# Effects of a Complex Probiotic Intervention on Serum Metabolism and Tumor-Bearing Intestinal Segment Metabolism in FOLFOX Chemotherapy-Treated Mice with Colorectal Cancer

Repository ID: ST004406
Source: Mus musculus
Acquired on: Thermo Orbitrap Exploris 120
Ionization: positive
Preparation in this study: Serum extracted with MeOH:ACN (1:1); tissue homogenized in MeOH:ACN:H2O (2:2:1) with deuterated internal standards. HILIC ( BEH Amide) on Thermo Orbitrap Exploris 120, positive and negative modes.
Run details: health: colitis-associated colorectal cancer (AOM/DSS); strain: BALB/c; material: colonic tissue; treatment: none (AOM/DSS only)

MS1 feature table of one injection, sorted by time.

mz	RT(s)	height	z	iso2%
289.150	121	3.4e5	-	-
357.117	121	2.9e5	-	-
137.040	121	2.3e5	-	-
196.080	121	2.0e5	-	-
410.290	121	1.9e5	-	-
169.061	121	1.5e5	-	-
139.123	121	1.4e5	-	-
165.138	121	1.1e5	-	-
170.092	121	1.1e5	-	-
151.123	121	1.0e5	-	-
183.149	121	9.9e4	-	-
177.138	121	9.5e4	-	-
118.032	121	9.0e5	-	-
110.071	121	2.2e5	-	-
313.051	121	1.7e5	-	-
179.081	121	1.5e5	-	-
426.298	122	1.1e6	-	-
392.021	122	6.3e5	1	-
162.066	122	3.3e5	-	-
174.102	122	1.9e5	-	-
407.995	122	1.6e5	-	-
175.001	122	1.3e5	-	-
199.180	122	1.3e5	-	-
476.999	122	1.2e5	-	-
286.089	122	1.1e5	-	-
198.062	123	8.2e5	-	-
97.076	123	6.5e5	-	-
332.218	123	5.1e5	-	-
376.047	123	4.2e5	-	-
286.201	123	3.7e5	-	-
172.083	123	2.3e5	-	-
184.144	123	1.5e5	-	-
193.144	123	1.5e5	-	-
199.107	123	1.5e5	-	-
414.003	123	1.3e5	-	-
167.081	123	1.3e5	-	-
186.112	123	1.1e5	-	-
412.282	123	1.1e6	-	-
374.290	123	3.0e5	-	-
393.225	123	2.4e5	-	-
335.222	123	1.6e5	-	-
120.055	123	1.3e5	-	-
157.061	123	9.8e4	-	-
159.028	123	9.5e4	-	-
540.366	124	8.1e5	-	-
135.091	124	2.1e5	-	-
382.258	124	1.8e5	-	-
112.058	124	1.5e5	-	-
168.065	124	1.0e5	-	-
344.243	125	9.6e5	-	-
137.107	125	1.5e5	-	-
164.082	125	1.4e5	-	-
123.055	125	1.4e5	-	-
166.055	125	1.1e5	-	-
288.192	125	8.5e5	-	-
70.029	125	7.8e5	-	-
160.133	125	6.3e5	-	-
113.046	125	4.4e5	-	-
274.201	125	3.2e5	-	-
310.174	125	1.1e5	-	-
370.258	125	1.1e5	-	-
349.096	126	8.1e5	-	-
152.057	126	7.7e5	-	-
512.335	126	4.3e5	-	-
281.149	126	3.2e5	-	-
174.038	126	1.4e5	-	-
190.012	126	1.4e5	-	-
273.048	126	1.3e5	-	-
257.074	126	1.2e5	-	-
426.321	127	1.2e6	1	-
532.229	127	2.2e5	-	-
516.255	127	2.0e5	-	-
342.238	127	2.0e5	-	-
146.092	127	1.4e5	-	-
373.274	127	1.4e5	-	-
267.134	128	8.2e5	-	-
149.071	128	2.3e5	-	-
152.118	128	1.2e5	-	-
150.055	128	1.0e5	-	-
271.075	128	1.4e6	1	-
163.050	128	1.1e6	-	-
148.039	128	3.3e5	-	-
101.107	128	2.5e5	-	-
108.055	129	1.3e6	1	-
107.967	129	7.8e5	-	-
139.915	129	4.7e5	-	-
97.039	129	3.4e5	-	-
456.332	129	1.7e5	-	-
309.870	129	1.5e5	-	-
293.896	129	1.2e5	-	-
356.243	129	1.2e5	-	-
291.097	130	6.0e5	-	-
123.941	130	5.7e5	-	-
87.055	130	4.2e5	-	-
208.918	130	2.5e5	-	-
224.892	130	1.9e5	-	-
119.064	130	1.8e5	-	-
131.081	130	1.3e5	-	-
192.944	130	1.2e5	-	-
203.139	131	1.6e6	1	-
87.092	131	4.0e5	-	-
330.227	131	2.8e5	-	-
272.185	131	1.3e5	-	-
233.149	131	9.1e5	-	-
237.123	131	2.9e5	-	-
129.066	131	2.6e5	-	-
190.143	131	2.0e5	-	-
164.053	131	9.9e4	-	-
253.118	132	1.2e6	1	-
155.129	132	1.2e6	-	-
524.371	132	4.4e5	1	-
355.136	132	2.8e5	-	-
357.152	132	2.6e5	-	-
367.026	132	2.5e5	-	-
351.052	132	2.4e5	-	-
512.174	132	2.0e5	-	-
150.077	132	2.0e5	-	-
326.083	132	1.8e5	-	-
342.061	132	1.2e5	-	-
452.005	132	1.1e5	-	-
318.202	132	9.7e4	-	-
165.065	133	6.9e5	1	-
144.065	133	1.5e5	-	-
263.139	133	1.4e6	1	-
130.097	133	8.4e5	-	-
498.356	133	5.5e5	-	-
328.212	134	2.5e5	-	-
205.982	134	2.1e5	-	-
190.008	134	1.9e5	-	-
344.243	134	1.4e5	-	-
102.066	135	1.7e6	-	-
258.170	135	3.9e5	-	-
428.301	135	1.2e5	-	-
258.054	135	9.4e4	-	-
221.095	136	1.8e5	-	-
318.227	137	4.0e5	-	-
258.108	138	7.6e5	1	-
251.106	138	6.5e5	-	-
204.086	138	3.1e5	-	-
126.066	138	2.9e5	-	-
144.982	138	1.6e5	-	-
222.097	138	1.2e5	-	-
336.203	138	1.1e5	-	-
126.055	138	9.8e4	-	-
88.087	139	1.1e6	-	-
187.047	139	4.2e5	-	-
104.992	139	4.1e5	-	-
260.053	139	2.3e5	-	-
328.223	139	2.1e5	-	-
160.076	139	2.0e5	-	-
177.102	139	1.2e5	-	-
339.373	139	1.1e5	-	-
204.062	139	9.1e4	-	-
332.243	139	6.2e5	-	-
182.027	139	4.5e5	-	-
570.283	139	2.1e5	-	-
139.098	139	1.5e5	-	-
244.079	140	9.6e5	1	-
233.149	140	8.7e5	-	-
184.073	140	8.3e5	-	-
112.062	140	7.9e5	-	-
161.071	140	7.3e5	-	-
253.118	140	5.8e5	-	-
259.069	140	4.5e5	-	-
162.112	140	2.8e5	-	-
200.082	140	2.0e5	-	-
98.071	140	1.5e5	-	-
192.003	140	1.3e5	-	-
75.055	140	1.2e5	-	-
177.066	140	1.1e5	-	-
304.087	140	1.1e5	-	-
99.092	141	1.1e6	-	-
122.081	141	8.8e5	-	-
217.166	141	6.7e5	-	-
103.061	141	3.9e5	-	-
263.175	141	2.7e5	1	-
211.039	141	2.1e5	-	-
203.021	141	1.8e5	-	-
524.298	141	1.5e5	-	-
117.066	141	1.5e5	-	-
402.285	141	1.3e5	-	-
400.269	141	1.3e5	-	-
308.197	141	1.2e5	-	-
276.980	141	9.0e4	-	-
318.227	142	1.1e6	-	-
140.118	142	7.1e5	1	-
151.086	142	3.3e5	-	-
238.093	142	3.1e5	-	-
326.146	142	2.5e5	-	-
146.117	142	2.2e5	-	-
141.138	142	1.8e5	-	-
123.091	142	1.7e5	-	-
260.075	142	1.3e5	-	-
268.152	142	1.2e5	-	-
139.061	142	1.0e5	-	-
114.091	142	3.2e5	-	-
224.113	142	3.0e5	-	-
155.118	142	2.4e5	-	-
158.154	142	2.2e5	-	-
330.227	142	1.7e5	-	-
144.113	142	1.6e5	-	-
140.093	142	1.3e5	-	-
145.108	142	1.2e5	-	-
204.123	142	1.2e5	-	-
479.276	142	9.5e4	-	-
227.139	142	9.2e4	-	-
206.102	142	9.1e4	-	-
256.140	143	6.6e5	1	-
160.097	143	2.6e5	-	-
266.139	143	2.1e5	-	-
141.102	143	1.2e5	-	-
133.043	143	1.1e5	-	-
175.086	143	1.1e5	-	-
70.065	144	7.8e5	-	-
227.070	144	1.5e5	-	-
158.129	144	1.7e6	1	-
112.087	144	8.3e5	-	-
526.314	144	7.1e5	1	-
170.129	144	3.2e5	-	-
302.218	144	2.2e5	-	-
177.061	144	1.1e5	-	-
160.901	145	1.5e5	-	-
144.927	145	1.0e5	-	-
129.113	145	9.7e4	-	-
198.044	145	9.2e4	-	-
169.026	145	8.9e4	-	-
247.004	146	2.2e5	-	-
78.956	146	1.8e5	-	-
182.066	146	1.5e5	-	-
94.929	146	1.4e5	-	-
224.089	146	1.2e5	-	-
278.954	146	1.2e5	-	-
73.076	146	1.2e5	-	-
240.003	146	9.2e4	-	-
132.102	147	1.1e6	-	-
583.324	147	8.0e5	-	-
432.395	147	3.6e5	1	-
130.050	147	2.3e5	-	-
118.122	147	2.0e5	-	-
141.113	147	1.8e5	-	-
165.001	147	1.4e5	-	-
223.041	147	9.7e4	-	-
197.992	147	9.5e4	-	-
130.122	147	9.2e4	-	-
302.196	147	1.4e6	1	-
227.086	147	1.0e6	-	-
170.081	147	7.8e5	-	-
243.060	147	6.3e5	-	-
434.411	147	3.1e5	-	-
203.139	148	1.2e6	1	-
410.410	148	9.5e5	1	-
244.154	148	9.2e5	1	-
90.091	148	5.9e5	-	-
270.058	148	5.1e5	-	-
226.024	148	2.8e5	-	-
273.033	148	2.0e5	-	-
256.097	148	1.6e5	-	-
314.181	148	1.4e5	-	-
198.124	148	1.3e5	-	-
92.070	148	1.3e5	-	-
303.112	148	9.1e4	-	-
89.107	149	8.5e5	-	-
102.091	149	8.0e5	-	-
152.070	149	7.2e5	-	-
248.077	149	6.8e5	-	-
210.050	149	4.1e5	-	-
156.149	149	3.5e5	-	-
286.035	149	3.2e5	-	-
103.054	149	3.1e5	-	-
245.059	149	2.9e5	-	-
264.054	149	2.8e5	-	-
149.060	149	2.5e5	-	-
289.010	149	2.2e5	-	-
144.138	149	2.1e5	-	-
407.032	149	2.1e5	-	-
369.112	149	2.0e5	-	-
289.103	149	1.9e5	-	-
159.113	149	1.8e5	-	-
304.984	149	1.3e5	-	-
131.049	149	1.3e5	-	-
207.076	149	1.1e5	-	-
84.081	149	8.7e5	-	-
408.395	149	7.4e5	1	-
192.101	149	3.3e5	-	-
89.071	149	3.3e5	-	-
74.060	149	2.5e5	-	-
156.113	149	2.4e5	-	-
115.086	149	2.2e5	-	-
391.058	149	1.7e5	-	-
311.207	149	1.3e5	-	-
132.077	149	1.2e5	-	-
142.086	149	1.1e5	-	-
158.117	150	1.3e6	-	-
231.091	150	9.8e5	-	-
274.212	150	3.8e5	-	-
228.026	150	2.3e5	-	-
206.045	150	1.8e5	-	-
150.006	150	1.6e5	-	-
211.107	150	9.4e4	-	-
219.134	151	1.3e6	1	-
294.144	151	8.6e5	-	-
384.395	151	6.4e5	1	-
314.207	151	4.8e5	-	-
337.140	151	3.9e5	-	-
111.016	151	3.2e5	-	-
254.136	151	2.8e5	-	-
215.139	151	2.8e5	-	-
220.108	151	2.5e5	-	-
302.064	151	2.4e5	-	-
293.078	151	2.2e5	-	-
326.192	151	1.9e5	-	-
173.081	151	1.9e5	-	-
286.089	151	1.8e5	-	-
173.128	151	1.6e5	-	-
85.028	151	1.5e5	-	-
272.099	151	1.5e5	-	-
271.096	151	1.5e5	-	-
270.109	151	1.4e5	-	-
244.000	151	1.4e5	-	-
305.028	151	1.3e5	-	-
420.090	151	1.2e5	-	-
200.128	151	1.2e5	-	-
129.138	151	1.1e5	-	-
167.054	151	1.1e5	-	-
174.087	151	1.1e5	-	-
375.098	151	1.1e5	-	-
359.124	151	1.0e5	-	-
196.144	151	9.3e4	-	-
198.974	151	1.6e6	-	-
214.948	151	1.2e6	-	-
304.044	151	1.1e6	1	-
290.196	151	9.1e5	-	-
223.107	151	7.6e5	-	-
255.119	151	6.8e5	-	-
264.126	151	6.7e5	-	-
236.074	151	5.9e5	-	-
214.092	151	5.3e5	-	-
349.101	151	4.8e5	-	-
320.127	151	4.6e5	-	-
275.010	151	4.5e5	-	-
266.088	151	4.4e5	-	-
288.070	151	4.3e5	-	-
230.922	151	4.0e5	-	-
156.077	151	3.7e5	-	-
133.099	151	3.6e5	-	-
103.123	151	3.1e5	-	-
365.078	151	3.1e5	-	-
342.169	151	3.0e5	-	-
298.097	151	2.9e5	-	-
176.065	151	2.9e5	-	-
258.054	151	2.9e5	-	-
299.926	151	2.7e5	-	-
734.569	151	2.6e5	1	-
278.027	151	2.3e5	-	-
230.070	151	2.3e5	-	-
134.032	151	2.2e5	-	-
345.187	151	2.1e5	-	-
188.070	151	2.1e5	-	-
241.093	151	2.1e5	-	-
252.102	151	2.0e5	-	-
252.048	151	1.9e5	-	-
192.123	151	1.9e5	-	-
256.119	151	1.9e5	-	-
236.124	151	1.8e5	-	-
330.056	151	1.8e5	-	-
258.093	151	1.7e5	-	-
248.043	151	1.7e5	-	-
227.102	151	1.6e5	-	-
283.951	151	1.5e5	-	-
225.123	151	1.5e5	-	-
315.899	151	1.5e5	-	-
90.038	151	1.5e5	-	-
226.180	151	1.5e5	-	-
259.032	151	1.4e5	-	-
296.053	151	1.4e5	-	-
313.037	151	1.3e5	-	-
192.040	151	1.3e5	-	-
185.128	151	1.3e5	-	-
228.196	151	1.2e5	-	-
288.253	151	1.2e5	-	-
760.585	151	1.2e5	-	-
165.102	151	1.2e5	-	-
227.042	151	1.1e5	-	-
263.075	151	1.1e5	-	-
202.118	151	1.1e5	-	-
191.081	151	1.1e5	-	-
209.092	151	1.1e5	-	-
318.961	151	1.1e5	-	-
242.113	151	1.1e5	-	-
106.086	151	1.1e5	-	-
211.071	151	1.0e5	-	-
279.049	151	1.0e5	-	-
300.191	151	9.8e4	-	-
171.113	151	9.6e4	-	-
180.102	151	9.6e4	-	-
704.577	151	9.6e4	-	-
256.129	151	9.3e4	-	-
145.097	151	9.3e4	-	-
197.140	151	9.2e4	-	-
72.081	152	1.5e6	-	-
